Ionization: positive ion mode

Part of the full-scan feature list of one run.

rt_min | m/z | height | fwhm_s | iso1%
17.18 | 549.509 | 4.1e1 | 4 | -
17.18 | 519.467 | 2.9e1 | 5 | -
17.18 | 619.429 | 2.5e1 | 5 | -
17.19 | 563.523 | 5.6e1 | 14 | -
17.19 | 510.487 | 4.6e1 | 7 | -
17.19 | 441.303 | 4.4e1 | 10 | -
17.19 | 357.260 | 4.2e1 | 10 | -
17.19 | 559.482 | 3.4e1 | 5 | -
17.19 | 521.477 | 3.2e1 | 4 | -
17.19 | 105.955 | 1.3e1 | 4 | -
17.20 | 628.564 | 5.3e1 | 6 | -
17.20 | 601.525 | 5.1e1 | 3 | -
17.20 | 524.499 | 4.9e1 | 2 | -
17.20 | 600.529 | 4.9e1 | 6 | -
17.20 | 573.491 | 4.0e1 | 4 | -
17.20 | 408.361 | 2.2e1 | 11 | -
17.21 | 419.316 | 4.6e1 | 11 | -
17.21 | 657.591 | 4.5e1 | 9 | -
17.21 | 560.519 | 4.4e1 | 5 | -
17.21 | 146.982 | 4.4e1 | 21 | -
17.21 | 523.493 | 3.2e1 | 5 | -
17.22 | 536.501 | 5.6e1 | 7 | -
17.22 | 560.504 | 5.4e1 | 9 | -
17.22 | 421.324 | 2.8e1 | 4 | -
17.23 | 548.515 | 4.7e1 | 7 | -
17.23 | 669.622 | 4.1e1 | 6 | -
17.23 | 445.317 | 3.7e1 | 6 | -
17.23 | 599.517 | 3.6e1 | 6 | -
17.23 | 512.514 | 3.4e1 | 3 | -
17.23 | 498.496 | 3.1e1 | 8 | -
17.23 | 265.968 | 2.5e1 | 12 | -
17.23 | 522.498 | 4.7e1 | 12 | -
17.23 | 669.602 | 4.1e1 | 12 | -
17.23 | 391.279 | 3.5e1 | 16 | -
17.23 | 406.331 | 2.9e1 | 2 | -
17.23 | 569.457 | 1.9e1 | 8 | -
17.24 | 663.645 | 5.7e1 | 14 | -
17.24 | 567.556 | 5.1e1 | 16 | -
17.24 | 613.545 | 4.4e1 | 7 | -
17.24 | 535.498 | 4.2e1 | 5 | -
17.25 | 589.527 | 4.8e1 | 4 | -
17.25 | 553.530 | 4.1e1 | 6 | -
17.25 | 587.516 | 4.1e1 | 5 | -
17.25 | 612.630 | 4.0e1 | 7 | -
17.25 | 570.591 | 3.3e1 | 7 | -
17.25 | 265.962 | 2.9e1 | 8 | -
17.25 | 528.417 | 2.7e1 | 5 | -
17.26 | 526.526 | 4.8e1 | 30 | -
17.26 | 696.666 | 4.7e1 | 3 | -
17.26 | 533.475 | 3.7e1 | 4 | -
17.26 | 401.295 | 3.3e1 | 5 | -
17.26 | 512.398 | 2.2e1 | 2 | -
17.27 | 643.576 | 4.8e1 | 12 | -
17.27 | 584.584 | 3.7e1 | 4 | -
17.27 | 102.091 | 2.5e1 | 14 | -
17.27 | 415.298 | 2.4e1 | 7 | -
17.28 | 575.526 | 4.0e1 | 5 | -
17.28 | 561.502 | 3.9e1 | 6 | -
17.28 | 521.472 | 2.5e1 | 4 | -
17.29 | 511.481 | 2.8e1 | 3 | -
17.29 | 484.390 | 2.4e1 | 5 | -
17.29 | 506.465 | 2.4e1 | 6 | -
17.29 | 380.333 | 2.1e1 | 5 | -
17.29 | 653.662 | 3.3e1 | 4 | -
17.29 | 129.986 | 2.4e1 | 5 | -
17.29 | 505.445 | 2.2e1 | 8 | -
17.30 | 512.517 | 2.8e1 | 3 | -
17.30 | 339.351 | 2.6e1 | 7 | -
17.30 | 726.689 | 2.6e1 | 4 | -
17.30 | 845.657 | 2.5e1 | 8 | -
17.30 | 406.329 | 2.5e1 | 3 | -
17.31 | 749.523 | 4.4e1 | 3 | -
17.31 | 571.477 | 3.9e1 | 5 | -
17.31 | 585.490 | 3.4e1 | 4 | -
17.31 | 694.717 | 3.2e1 | 3 | -
17.31 | 542.556 | 2.2e1 | 2 | -
17.31 | 613.638 | 1.6e1 | 3 | -
17.32 | 591.545 | 5.7e1 | 3 | -
17.32 | 844.630 | 3.8e1 | 4 | -
17.32 | 102.130 | 3.4e1 | 6 | -
17.32 | 573.504 | 3.4e1 | 3 | -
17.32 | 410.355 | 2.4e1 | 6 | -
17.33 | 537.502 | 3.8e1 | 4 | -
17.33 | 689.645 | 3.7e1 | 4 | -
17.33 | 775.566 | 2.2e1 | 6 | -
17.33 | 355.288 | 2.0e1 | 5 | -
17.33 | 261.136 | 1.7e1 | 4 | -
17.34 | 574.517 | 5.2e1 | 2 | -
17.34 | 601.531 | 5.2e1 | 6 | -
17.34 | 651.626 | 4.5e1 | 4 | -
17.34 | 572.490 | 4.2e1 | 5 | -
17.34 | 519.453 | 3.2e1 | 10 | -
17.34 | 226.954 | 2.8e1 | 6 | -
17.34 | 494.461 | 2.6e1 | 6 | -
17.34 | 559.487 | 2.6e1 | 4 | -
17.34 | 747.728 | 2.0e1 | 4 | -
17.34 | 654.603 | 5.4e1 | 7 | -
17.34 | 534.503 | 3.9e1 | 8 | -
17.34 | 492.448 | 2.6e1 | 3 | -
17.34 | 459.346 | 2.1e1 | 7 | -
17.34 | 482.466 | 1.9e1 | 5 | -
17.35 | 657.583 | 4.2e1 | 3 | -
17.35 | 569.574 | 3.1e1 | 13 | -
17.35 | 758.746 | 2.8e1 | 6 | -
17.35 | 451.399 | 9.1e0 | 5 | -
17.36 | 558.489 | 2.7e1 | 6 | -
17.36 | 424.369 | 2.2e1 | 5 | -
17.36 | 541.541 | 2.1e1 | 4 | -
17.36 | 532.383 | 1.4e1 | 3 | -
17.37 | 401.291 | 3.8e1 | 6 | -
17.37 | 523.490 | 3.4e1 | 8 | -
17.37 | 394.343 | 2.6e1 | 8 | -
17.38 | 581.568 | 5.8e1 | 13 | -
17.38 | 642.583 | 5.6e1 | 3 | -
17.38 | 613.543 | 3.6e1 | 7 | -
17.38 | 385.297 | 2.8e1 | 7 | -
17.39 | 577.530 | 5.4e1 | 10 | -
17.39 | 553.542 | 4.9e1 | 5 | -
17.39 | 401.284 | 4.2e1 | 5 | -
17.39 | 522.492 | 3.7e1 | 2 | -
17.39 | 445.312 | 3.4e1 | 7 | -
17.39 | 521.475 | 3.3e1 | 7 | -
17.39 | 615.546 | 5.1e1 | 12 | -
17.39 | 540.548 | 4.3e1 | 3 | -
17.39 | 712.656 | 3.9e1 | 7 | -
17.39 | 511.496 | 3.1e1 | 2 | -
17.39 | 112.086 | 2.5e1 | 12 | -
17.40 | 548.510 | 5.1e1 | 2 | -
17.40 | 600.540 | 4.9e1 | 5 | -
17.40 | 710.675 | 4.6e1 | 6 | -
17.40 | 599.517 | 3.7e1 | 5 | -
17.40 | 498.492 | 2.6e1 | 6 | -
17.40 | 622.447 | 1.5e1 | 5 | -
17.40 | 719.503 | 1.4e1 | 4 | -
17.41 | 698.648 | 4.6e1 | 7 | -
17.41 | 669.596 | 3.9e1 | 11 | -
17.41 | 731.695 | 3.0e1 | 6 | -
17.41 | 265.969 | 2.9e1 | 4 | -
17.41 | 491.414 | 1.8e1 | 5 | -
17.41 | 485.387 | 1.5e1 | 5 | -
17.42 | 686.644 | 5.4e1 | 8 | -
17.42 | 694.684 | 4.9e1 | 5 | -
17.42 | 561.504 | 4.7e1 | 8 | -
17.42 | 744.700 | 4.2e1 | 4 | -
17.42 | 684.629 | 4.1e1 | 9 | -
17.42 | 730.690 | 3.8e1 | 5 | -
17.42 | 743.509 | 3.3e1 | 5 | -
17.42 | 452.395 | 2.2e1 | 6 | -
17.42 | 527.534 | 1.9e1 | 4 | -
17.42 | 861.667 | 1.8e1 | 6 | -
17.42 | 513.526 | 1.8e1 | 5 | -
17.43 | 703.528 | 2.7e1 | 5 | -
17.43 | 484.477 | 2.0e1 | 6 | -
17.44 | 559.501 | 2.9e1 | 8 | -
17.44 | 129.987 | 2.8e1 | 4 | -
17.44 | 699.210 | 2.4e1 | 8 | -
17.44 | 529.435 | 2.3e1 | 4 | -
17.44 | 541.555 | 2.3e1 | 4 | -
17.44 | 273.171 | 1.9e1 | 6 | -
17.44 | 737.532 | 1.9e1 | 3 | -
17.44 | 491.425 | 1.8e1 | 7 | -
17.45 | 553.550 | 5.0e1 | 5 | -
17.45 | 512.512 | 3.6e1 | 4 | -
17.45 | 729.626 | 2.9e1 | 7 | -
17.45 | 505.436 | 2.2e1 | 4 | -
17.45 | 494.456 | 2.2e1 | 7 | -
17.45 | 421.330 | 1.5e1 | 5 | -
17.45 | 587.521 | 4.0e1 | 7 | -
17.45 | 535.485 | 3.3e1 | 4 | -
17.45 | 740.672 | 2.6e1 | 4 | -
17.46 | 661.629 | 5.7e1 | 3 | -
17.46 | 694.495 | 5.5e1 | 7 | -
17.46 | 549.511 | 4.6e1 | 10 | -
17.46 | 522.485 | 3.9e1 | 4 | -
17.46 | 684.203 | 2.8e1 | 8 | -
17.46 | 406.331 | 2.8e1 | 4 | -
17.46 | 639.655 | 2.7e1 | 5 | -
17.46 | 443.325 | 2.7e1 | 3 | -
17.46 | 732.616 | 2.2e1 | 5 | -
17.47 | 577.538 | 5.6e1 | 9 | -
17.47 | 673.627 | 5.1e1 | 3 | -
17.47 | 733.554 | 4.2e1 | 5 | -
17.47 | 718.705 | 3.7e1 | 2 | -
17.47 | 217.099 | 2.0e1 | 4 | -
17.47 | 102.088 | 2.0e1 | 5 | -
17.47 | 380.335 | 1.9e1 | 4 | -
17.48 | 628.563 | 5.6e1 | 4 | -
17.48 | 641.567 | 4.7e1 | 10 | -
17.48 | 570.469 | 2.4e1 | 5 | -
17.48 | 504.442 | 2.2e1 | 6 | -
17.49 | 551.528 | 5.6e1 | 4 | -
17.49 | 629.557 | 4.6e1 | 7 | -
17.49 | 532.475 | 3.0e1 | 4 | -
17.49 | 784.691 | 2.4e1 | 4 | -
17.49 | 795.524 | 2.0e1 | 5 | -
17.50 | 663.463 | 5.5e1 | 5 | -
17.50 | 671.601 | 4.4e1 | 5 | -
17.50 | 771.455 | 4.4e1 | 3 | -
17.50 | 226.956 | 1.9e1 | 9 | -
17.50 | 497.490 | 1.5e1 | 6 | -
